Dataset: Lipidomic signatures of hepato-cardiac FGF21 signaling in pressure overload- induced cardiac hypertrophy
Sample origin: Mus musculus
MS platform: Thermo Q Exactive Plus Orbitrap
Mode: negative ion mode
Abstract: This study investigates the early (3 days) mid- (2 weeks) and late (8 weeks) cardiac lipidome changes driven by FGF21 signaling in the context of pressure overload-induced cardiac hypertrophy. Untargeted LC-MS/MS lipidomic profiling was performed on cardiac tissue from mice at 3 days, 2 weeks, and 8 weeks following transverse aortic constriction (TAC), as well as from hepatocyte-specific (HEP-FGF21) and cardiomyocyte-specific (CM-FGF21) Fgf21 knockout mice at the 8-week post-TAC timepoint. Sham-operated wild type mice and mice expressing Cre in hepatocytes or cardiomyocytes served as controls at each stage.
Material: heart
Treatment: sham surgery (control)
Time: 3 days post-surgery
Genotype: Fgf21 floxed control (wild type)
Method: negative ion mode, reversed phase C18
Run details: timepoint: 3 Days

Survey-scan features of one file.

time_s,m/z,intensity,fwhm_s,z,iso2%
1015,169.0858,7.2e4,12,-,-
1015,323.8852,6.7e4,4,-,-
1015,217.1075,6.6e4,12,-,-
1015,257.1032,6.4e4,7,-,-
1015,431.2289,6.4e4,5,-,-
1015,232.8251,6.2e4,9,-,-
1016,312.7694,2.0e5,9,-,-
1016,200.8919,9.7e4,13,-,-
1016,183.9162,9.0e4,10,-,-
1016,319.8731,6.8e4,7,-,-
1016,227.0920,6.8e4,24,-,-
1016,479.0339,6.8e4,19,-,-
1016,329.1612,6.7e4,6,-,-
1016,230.0486,6.4e4,5,-,-
1016,158.8940,6.3e4,5,-,-
1016,333.8254,6.3e4,5,-,-
1017,248.9603,9.7e4,7,-,-
1017,397.8895,8.7e4,8,-,-
1017,329.9022,8.2e4,8,-,-
1017,209.9183,7.7e4,9,-,-
1017,337.0299,7.6e4,21,-,-
1017,276.9235,7.2e4,35,-,-
1017,747.4796,6.5e4,5,-,-
1017,174.8261,1.7e5,9,-,-
1017,331.8293,1.2e5,8,-,-
1017,166.8338,1.0e5,9,-,-
1017,243.8535,9.9e4,9,-,-
1017,387.0268,8.4e4,101,-,-
1017,249.9781,7.1e4,31,-,-
1017,161.8883,6.6e4,10,-,-
1018,294.9506,1.2e5,5,-,-
1018,201.8471,9.4e4,11,-,-
1018,314.8609,7.0e4,42,-,-
1018,305.0233,6.7e4,101,-,-
1018,338.7904,6.3e4,33,-,-
1019,217.9004,2.6e5,8,-,-
1019,209.8220,1.7e5,12,-,-
1019,199.8483,1.4e5,14,-,-
1019,316.8629,1.0e5,5,-,-
1019,349.8172,7.3e4,34,-,-
1019,356.9150,6.9e4,4,-,-
1020,287.8468,1.2e5,5,-,-
1020,244.9530,1.0e5,23,-,-
1020,222.8403,1.0e5,10,-,-
1022,262.9951,6.2e4,106,-,-
1023,220.8324,9.6e4,24,-,-
1024,218.9880,1.1e5,10,-,-
1024,279.8720,9.8e4,45,-,-
1024,273.0170,8.3e4,41,-,-
1024,401.8812,1.7e5,18,1,-
1028,218.9880,1.1e5,9,-,-
1031,932.8670,1.2e5,4,1,-
1032,294.8968,1.3e5,9,-,-
1032,222.8403,1.2e5,7,-,-
1034,173.8680,1.4e5,5,-,-
1034,174.8261,1.4e5,6,-,-
1034,268.8757,1.3e5,6,-,-
1034,341.8578,1.2e5,7,-,-
1034,164.8367,1.1e5,5,-,-
1034,169.8303,1.1e5,5,-,-
1034,241.8564,1.0e5,5,-,-
1034,213.8649,1.0e5,6,-,-
1034,261.9142,9.3e4,6,-,-
1034,245.1029,8.4e4,6,-,-
1034,198.8962,7.3e4,5,-,-
1034,322.7982,7.1e4,6,-,-
1034,331.8294,6.8e4,5,-,-
1034,164.8879,6.3e4,6,-,-
1035,162.8412,2.8e5,6,-,-
1035,174.8279,2.7e5,6,-,-
1035,193.8528,2.4e5,6,-,-
1035,191.8558,2.3e5,6,-,-
1035,242.1761,1.8e5,6,-,-
1035,183.8969,1.7e5,5,-,-
1035,236.8166,1.4e5,6,-,-
1035,314.7665,1.3e5,6,-,-
1035,312.7694,1.3e5,7,-,-
1035,275.1656,1.1e5,5,-,-
1035,249.8919,1.0e5,42,-,-
1035,210.9159,1.0e5,6,-,-
1035,340.8601,1.0e5,6,-,-
1035,180.8585,9.9e4,7,-,-
1035,176.8250,9.5e4,6,-,-
1035,175.8650,9.1e4,5,-,-
1035,294.9505,9.1e4,7,-,-
1035,178.8577,8.7e4,7,-,-
1035,166.8339,7.7e4,7,-,-
1035,437.0234,7.4e4,112,-,-
1035,314.8607,7.4e4,4,-,-
1035,156.8970,7.3e4,7,-,-
1035,315.0079,6.9e4,35,-,-
1035,519.0267,6.9e4,76,-,-
1035,251.8852,6.9e4,4,-,-
1035,332.8271,6.8e4,5,-,-
1035,340.2038,6.7e4,11,-,-
1035,183.9161,6.6e4,7,-,-
1035,195.8504,6.5e4,5,-,-
1035,161.8883,6.5e4,4,-,-
1035,162.9126,6.2e4,6,-,-
1036,247.8988,7.0e4,13,-,-
1036,295.8946,6.9e4,9,-,-
1037,326.8887,6.8e4,9,-,-
1039,192.9885,9.9e4,74,-,-
1041,218.9880,1.1e5,6,-,-
1043,245.0041,6.7e4,7,-,-
1043,180.9884,9.0e4,175,-,-
1050,218.9880,9.8e4,8,-,-
1052,162.8413,1.1e5,7,-,-
1052,297.7336,7.6e4,5,-,-
1053,234.8197,2.3e5,6,-,-
1053,217.9005,1.4e5,5,-,-
1053,199.8483,9.1e4,7,-,-
1053,224.8810,8.9e4,6,-,-
1055,443.8238,8.8e4,49,-,-
1056,358.9953,6.6e4,49,-,-
1057,218.9880,1.1e5,6,-,-
1062,218.9879,1.1e5,2,-,-
1065,164.8382,6.4e4,3,-,-
1068,276.9917,7.5e4,183,-,-
1069,224.8810,6.4e4,6,-,-
1070,218.9881,1.2e5,28,-,-
1072,162.9976,6.4e4,151,-,-
1073,160.8409,8.5e4,12,-,-
1075,225.7980,6.7e4,44,-,-
1086,321.8147,2.0e5,60,-,-
1086,261.7753,1.3e5,73,-,-
1086,323.8118,7.3e4,43,-,-
1089,1190.0642,2.4e5,3,1,43
1090,199.8503,6.9e4,11,-,-
1091,319.8175,2.0e5,79,-,-
1091,164.8383,6.8e4,9,-,-
1092,222.8839,2.7e5,6,-,-
1095,263.7724,1.3e5,78,-,-
1095,218.9880,1.1e5,9,-,-
1098,222.8839,2.8e5,3,-,-
1102,162.8380,6.6e4,62,-,-
1105,155.8644,2.3e5,36,-,-
1105,164.8383,1.1e5,10,-,-
1105,609.5583,9.5e4,67,1,-
1105,166.8338,6.8e4,5,-,-
1106,162.8413,1.2e5,28,-,-
1106,633.5586,6.7e4,56,-,-
1108,218.9881,1.0e5,35,-,-
1111,193.8147,1.2e5,54,-,-
1112,505.3332,7.7e4,103,-,-
1116,379.2694,9.0e4,87,-,-
1117,312.1727,1.1e5,45,-,-
1117,581.5273,1.0e5,84,-,-
1117,164.8383,1.0e5,6,-,-
1117,459.3276,9.5e4,62,-,-
1118,207.1383,1.4e5,102,-,-
1119,311.1640,8.4e4,36,-,-
1120,164.8383,7.8e4,7,-,-
1122,340.2040,7.4e4,46,-,-
1124,180.8585,9.3e4,56,-,-
1126,326.1884,1.2e5,66,-,-
1127,265.1482,8.2e4,67,-,-
1127,181.8365,7.4e4,34,-,-
1128,325.1810,7.1e4,29,-,-
1128,201.8012,2.1e5,61,-,-
1131,164.8384,7.2e4,9,-,-
1138,422.3285,1.7e5,4,1,-
1138,450.3597,9.2e4,4,-,-
1139,187.9409,1.9e5,9,-,-
1139,174.8262,1.1e5,3,-,-
1139,217.8777,7.8e4,3,-,-
1140,197.8514,2.5e5,3,-,-
1140,172.8308,2.1e5,3,-,-
1140,195.8544,2.0e5,2,-,-
1140,174.8280,2.0e5,3,-,-
1140,221.0243,9.6e4,3,-,-
1140,206.9720,2.0e5,3,-,-
1141,294.9506,9.2e4,7,-,-
1141,396.8917,1.2e5,6,-,-
1141,180.9722,1.1e5,6,-,-
1142,316.9484,2.2e5,4,-,-
1142,384.9363,1.8e5,4,-,-
1142,520.9108,1.7e5,4,-,-
1142,452.9235,1.7e5,4,-,-
1142,588.8986,1.6e5,4,-,-
1142,656.8863,1.0e5,3,-,-
1142,724.8738,7.0e4,3,-,-
1143,174.9550,2.6e5,14,-,-
1143,328.9045,8.0e4,7,-,-
1143,329.9024,1.2e5,10,-,-
1143,601.8522,7.6e4,5,-,-
1143,533.8643,6.4e4,6,-,-
1144,261.9142,8.5e4,20,-,-
1144,465.8766,7.4e4,7,-,-
1145,249.9781,1.2e5,13,-,-
1145,226.9625,8.3e4,9,-,-
1146,326.8887,2.9e5,3,1,-
1147,356.9149,1.1e5,10,1,-
1148,197.8557,1.7e5,3,-,-
1148,157.8997,1.2e5,15,-,-
1148,312.8314,7.4e4,11,-,-
1148,229.8611,2.3e5,7,-,-
1148,242.9056,1.4e5,23,-,-
1148,201.8485,1.1e5,25,-,-
1148,243.9134,9.2e4,14,-,-
